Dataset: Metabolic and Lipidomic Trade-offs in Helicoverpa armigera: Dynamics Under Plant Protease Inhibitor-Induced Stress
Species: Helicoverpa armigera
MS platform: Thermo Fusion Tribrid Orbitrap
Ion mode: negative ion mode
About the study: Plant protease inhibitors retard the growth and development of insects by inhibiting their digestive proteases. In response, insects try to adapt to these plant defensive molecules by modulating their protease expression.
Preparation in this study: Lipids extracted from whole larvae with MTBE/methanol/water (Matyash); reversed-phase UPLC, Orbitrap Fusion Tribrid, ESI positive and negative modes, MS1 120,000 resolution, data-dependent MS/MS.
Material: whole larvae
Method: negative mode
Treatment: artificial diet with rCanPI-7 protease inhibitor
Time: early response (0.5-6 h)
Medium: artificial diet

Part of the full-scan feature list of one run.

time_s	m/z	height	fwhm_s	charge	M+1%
788	739.6094	9.5e3	7	-	-
790	784.6234	7.3e4	11	1	45
790	800.6178	6.1e4	15	-	-
790	915.6417	5.9e4	16	1	59
790	983.6289	3.5e4	16	1	53
790	820.6069	2.1e4	25	-	-
790	1051.6167	1.5e4	18	1	52
790	852.6091	1.4e4	18	1	78
790	868.6048	1.3e4	13	-	-
790	837.6264	1.1e4	11	-	-
790	1119.6040	1.1e4	13	-	-
790	698.5858	9.3e3	13	-	-
792	656.5744	6.0e4	11	1	49
792	842.6277	4.9e4	41	-	-
792	780.5805	1.4e4	11	1	60
792	734.5919	1.2e4	7	-	-
792	310.1739	9.6e3	119	-	-
794	826.6329	7.5e4	15	1	50
794	914.6091	2.9e4	24	1	62
794	953.6187	1.9e4	20	1	60
794	982.5955	1.8e4	18	-	-
795	768.6722	2.1e4	13	-	-
795	894.6196	1.7e4	11	1	55
795	765.6245	1.7e4	15	1	59
795	859.6526	1.6e4	16	-	-
795	582.5295	9.9e3	38	-	-
797	935.7554	8.5e4	15	1	61
797	950.7301	2.3e4	18	1	93
797	886.6345	2.2e4	22	-	-
797	909.7398	1.2e4	9	-	-
797	954.7519	1.1e4	13	-	-
799	341.1086	4.0e4	101	-	-
799	658.5911	3.4e4	13	1	50
799	700.6015	2.6e4	16	1	54
799	923.7118	2.4e4	16	1	90
799	1048.7561	1.4e4	13	-	-
799	702.6171	1.1e4	20	-	-
799	1089.5938	9.2e3	15	-	-
801	980.7682	5.6e4	15	1	78
801	897.6309	5.5e4	20	1	48
801	712.6470	4.4e4	16	1	55
801	1006.7837	3.6e4	16	1	72
801	738.6617	3.4e4	13	1	66
801	742.6568	2.8e4	13	1	57
801	1021.6058	1.3e4	24	-	-
801	821.6108	1.1e4	31	-	-
801	988.7711	9.6e3	11	1	90
803	680.6196	4.5e4	13	1	47
803	378.9180	1.7e4	73	-	-
803	388.1175	1.7e4	120	-	-
803	1101.5935	1.1e4	16	-	-
803	650.8683	9.4e3	48	-	-
805	965.6183	2.8e4	18	1	41
805	523.0889	2.2e4	82	-	-
805	491.3591	1.7e4	89	1	32
805	582.8807	1.5e4	70	-	-
805	659.5388	1.4e4	9	-	-
805	996.8215	1.2e4	34	-	-
805	1169.5807	9.6e3	16	-	-
806	693.5825	2.8e4	14	1	54
806	850.6738	2.4e4	16	1	37
806	843.6312	2.3e4	41	-	-
806	739.6401	1.4e4	11	-	-
806	669.5677	1.1e4	9	-	-
808	783.6296	4.9e4	11	1	30
808	850.8181	4.0e4	32	-	-
808	782.6878	2.8e4	12	1	46
808	928.8340	2.1e4	36	-	-
808	446.9054	1.7e4	73	-	-
808	910.6149	1.5e4	40	1	45
808	1033.6051	1.4e4	18	1	53
808	526.8550	1.4e4	64	-	-
808	851.6155	1.2e4	27	-	-
808	887.6424	9.2e3	16	-	-
810	792.8597	7.1e4	38	-	-
810	819.6593	4.4e4	18	1	53
810	707.5986	2.2e4	16	-	-
810	810.6382	1.3e4	12	-	-
810	986.7928	1.3e4	32	-	-
810	861.6692	1.3e4	20	-	-
810	318.9517	1.2e4	75	-	-
810	594.8425	1.2e4	54	-	-
810	739.5881	1.1e4	14	-	-
810	753.6041	1.1e4	12	-	-
810	310.9307	1.1e4	84	-	-
812	860.8468	4.0e4	36	-	-
812	536.8839	2.6e4	70	-	-
812	682.6356	2.5e4	12	1	49
812	605.8874	2.0e4	64	-	-
812	872.6392	2.0e4	21	1	61
812	725.6494	1.6e4	12	-	-
812	908.7768	1.2e4	27	-	-
812	910.7738	9.2e3	42	-	-
814	694.6354	5.7e4	12	1	47
814	756.6724	3.4e4	12	1	46
814	724.6460	2.1e4	16	-	-
814	726.6624	1.9e4	16	1	53
814	511.8844	1.8e4	62	-	-
814	784.8276	1.7e4	36	-	-
814	672.8589	1.4e4	66	-	-
814	752.6773	1.4e4	12	1	39
814	591.0763	1.3e4	77	-	-
814	964.7763	1.2e4	25	1	64
814	873.6699	1.0e4	20	1	69
815	294.1791	9.3e4	139	-	-
815	309.1705	4.4e4	111	-	-
815	377.2726	4.4e4	106	-	-
815	716.8399	3.3e4	46	-	-
815	377.0853	1.9e4	71	-	-
815	684.6067	1.5e4	7	1	60
815	405.2027	1.4e4	68	-	-
815	793.8632	1.1e4	30	1	57
817	455.1015	4.9e4	85	1	17
817	523.5093	3.4e4	11	-	-
817	982.7840	2.1e4	12	-	-
817	774.7989	1.8e4	28	-	-
817	828.6494	1.7e4	12	-	-
817	514.8928	1.6e4	71	-	-
817	852.8155	1.4e4	36	-	-
817	785.6451	1.3e4	11	-	-
817	312.9727	1.1e4	136	-	-
819	782.8309	5.7e4	36	-	-
819	704.8146	3.9e4	53	-	-
819	589.9007	3.7e4	66	-	-
819	638.8240	2.9e4	46	-	-
819	772.8021	2.5e4	32	-	-
819	918.8055	2.0e4	36	-	-
819	840.7894	1.8e4	28	-	-
819	990.7871	1.6e4	16	1	69
819	673.8751	1.3e4	50	-	-
819	628.7954	1.2e4	49	-	-
819	696.7831	1.2e4	25	-	-
819	659.0639	1.1e4	57	-	-
821	714.8434	8.5e4	53	1	13
821	1008.7993	4.4e4	14	1	74
821	818.6276	2.8e4	19	1	44
821	706.8115	2.4e4	28	-	-
821	527.8711	1.5e4	61	-	-
821	740.8463	1.2e4	38	-	-
821	762.7733	9.2e3	28	-	-
822	899.6467	5.8e4	18	1	50
822	568.8397	5.4e4	66	-	-
822	696.6513	3.4e4	12	1	58
822	738.6615	3.0e4	12	-	-
822	537.8999	2.6e4	68	-	-
822	1064.6002	2.5e4	24	1	65
822	604.8714	2.3e4	43	-	-
822	967.6338	2.2e4	23	1	62
822	1132.5872	1.7e4	21	1	57
822	400.9089	1.7e4	75	-	-
822	766.6929	1.5e4	12	1	51
822	1035.6209	1.4e4	19	1	62
822	325.1840	1.4e4	86	-	-
822	842.7863	1.2e4	27	-	-
822	332.9216	1.2e4	76	-	-
822	378.2761	1.1e4	92	-	-
822	497.1379	9.3e3	62	-	-
824	928.6256	7.6e4	23	1	57
824	469.9124	3.5e4	68	-	-
824	468.8963	2.6e4	71	-	-
824	740.6776	2.6e4	16	1	50
824	265.1478	1.4e4	96	-	-
826	996.6125	3.5e4	24	1	60
826	835.6264	2.6e4	21	1	29
826	708.6507	1.9e4	14	-	-
826	850.6099	1.1e4	19	-	-
826	387.1508	9.3e3	71	-	-
828	341.1454	1.5e4	93	-	-
829	257.1758	9.8e3	143	-	-
831	755.6766	1.4e4	14	-	-
831	912.6692	1.4e4	25	1	63
833	794.6215	7.4e4	14	1	65
833	268.9829	1.4e4	127	-	-
835	992.8036	2.3e4	14	1	61
835	912.6306	2.3e4	25	1	55
835	710.6670	1.8e4	12	1	50
835	784.7033	1.6e4	12	1	56
835	658.8892	1.0e4	61	-	-
836	844.6430	8.4e4	27	1	51
836	379.2683	3.0e4	89	-	-
836	560.8076	1.6e4	25	-	-
836	1010.8139	1.2e4	14	-	-
836	980.6178	1.1e4	28	1	63
838	722.6664	2.2e4	12	1	43
838	720.5848	1.7e4	7	1	62
838	901.6617	1.1e4	21	1	77
838	754.6932	1.1e4	14	1	54
838	662.8301	1.1e4	64	-	-
840	521.9132	4.0e4	70	-	-
840	1022.6281	2.3e4	23	1	55
840	1090.6153	1.2e4	25	1	67
840	507.8754	1.1e4	64	-	-
842	833.6750	3.9e4	20	1	49
842	954.6409	3.9e4	23	1	62
842	375.9095	1.4e4	60	-	-
843	362.1663	1.0e4	70	-	-
845	724.6826	2.0e4	13	-	-
845	236.1052	1.8e4	100	-	-
845	311.1684	1.4e4	94	-	-
845	323.9089	1.4e4	62	-	-
